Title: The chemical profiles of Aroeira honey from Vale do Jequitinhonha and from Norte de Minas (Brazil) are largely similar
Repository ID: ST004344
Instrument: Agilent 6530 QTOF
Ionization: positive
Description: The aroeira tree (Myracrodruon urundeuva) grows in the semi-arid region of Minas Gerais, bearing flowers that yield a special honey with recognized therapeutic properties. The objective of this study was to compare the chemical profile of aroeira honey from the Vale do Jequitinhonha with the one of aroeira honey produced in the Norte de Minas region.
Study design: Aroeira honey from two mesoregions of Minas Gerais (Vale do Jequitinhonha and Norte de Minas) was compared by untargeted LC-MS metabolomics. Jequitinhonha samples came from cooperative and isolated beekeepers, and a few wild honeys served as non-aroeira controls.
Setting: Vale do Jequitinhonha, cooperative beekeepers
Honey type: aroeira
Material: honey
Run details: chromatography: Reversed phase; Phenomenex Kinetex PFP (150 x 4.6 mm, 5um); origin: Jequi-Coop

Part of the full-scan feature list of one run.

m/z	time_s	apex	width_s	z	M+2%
398.178	530	1.1e3	9	-	-
348.126	530	1.1e3	12	-	-
254.951	531	3.9e3	6	-	-
287.108	531	2.5e3	8	-	-
102.507	531	2.3e3	5	-	-
238.980	531	2.3e3	10	-	-
343.136	531	1.6e3	5	-	-
329.107	531	1.4e3	6	-	-
345.044	531	1.4e3	7	-	-
351.157	531	1.2e3	3	-	-
403.154	531	1.1e3	3	-	-
219.113	531	1.1e3	3	-	-
152.049	531	1.1e3	4	-	-
205.031	531	4.9e3	4	1	46
425.053	531	4.7e3	6	1	-
629.091	531	4.7e3	5	1	-
300.979	531	4.7e3	6	-	-
118.980	531	3.4e3	7	-	-
449.076	531	3.0e3	4	-	-
353.119	531	3.0e3	4	-	-
162.039	531	2.9e3	4	-	-
370.086	531	2.4e3	5	-	-
360.106	531	1.9e3	10	-	-
189.039	531	1.9e3	6	-	-
431.180	531	1.8e3	4	-	-
411.162	531	1.8e3	6	-	-
371.081	531	1.7e3	5	-	-
535.118	531	1.5e3	3	-	-
681.218	531	1.5e3	6	-	-
441.298	531	1.5e3	6	-	-
399.125	531	1.4e3	7	-	-
263.022	531	1.4e3	7	-	-
565.124	531	1.4e3	4	-	-
551.136	531	1.3e3	4	-	-
143.047	531	1.2e3	4	-	-
789.153	531	1.2e3	3	-	-
166.123	531	1.2e3	4	-	-
177.040	531	1.1e3	5	-	-
605.112	531	1.1e3	4	-	-
505.185	531	1.1e3	4	-	-
135.044	532	5.2e3	7	-	-
156.033	532	4.1e3	5	2	-
136.075	532	3.9e3	5	-	-
569.150	532	3.7e3	4	1	-
357.117	532	3.6e3	4	-	-
264.980	532	3.6e3	7	-	-
209.114	532	3.3e3	8	-	-
176.039	532	3.3e3	4	-	-
321.095	532	3.1e3	5	-	-
225.034	532	3.0e3	5	-	-
234.032	532	2.8e3	6	-	-
805.134	532	2.5e3	5	-	-
501.048	532	2.3e3	5	-	-
154.044	532	2.3e3	2	-	-
401.075	532	2.1e3	5	-	-
223.001	532	1.8e3	7	-	-
827.115	532	1.8e3	5	1	-
833.132	532	1.5e3	5	-	-
681.223	532	1.5e3	4	-	-
210.961	532	1.4e3	7	-	-
365.102	532	1.4e3	9	-	-
361.090	532	1.3e3	5	-	-
507.202	532	1.3e3	3	-	-
635.105	532	1.3e3	4	-	-
821.104	532	1.2e3	5	-	-
391.075	532	1.2e3	3	-	-
281.030	532	1.1e3	5	-	-
253.029	532	3.6e3	6	-	-
431.068	532	3.5e3	5	1	-
583.134	532	3.1e3	4	-	-
105.040	532	2.9e3	6	-	-
589.194	532	2.4e3	4	-	-
235.029	532	2.3e3	5	-	-
243.115	532	2.0e3	5	-	-
623.076	532	2.0e3	6	1	-
287.111	532	1.9e3	4	-	-
134.035	532	1.6e3	6	-	-
589.117	532	1.6e3	4	-	-
148.990	532	1.4e3	8	-	-
160.087	532	1.4e3	3	-	-
160.990	532	1.3e3	7	-	-
133.028	532	1.3e3	5	-	-
549.106	532	1.3e3	4	-	-
441.292	532	1.2e3	5	-	-
384.193	532	1.1e3	8	-	-
407.139	533	2.5e3	5	-	-
107.049	533	2.3e3	10	-	-
256.948	533	2.0e3	5	-	-
161.052	533	1.8e3	4	-	-
119.049	533	1.6e3	10	-	-
108.057	533	1.6e3	10	-	-
241.097	533	1.5e3	4	-	-
347.083	533	1.4e3	32	-	-
281.024	533	1.2e3	7	-	-
414.165	533	1.1e3	5	-	-
154.521	534	1.4e3	6	-	-
327.139	534	1.3e3	4	-	-
195.092	534	3.4e3	4	-	-
175.122	534	2.8e3	4	-	-
143.072	534	2.7e3	4	-	-
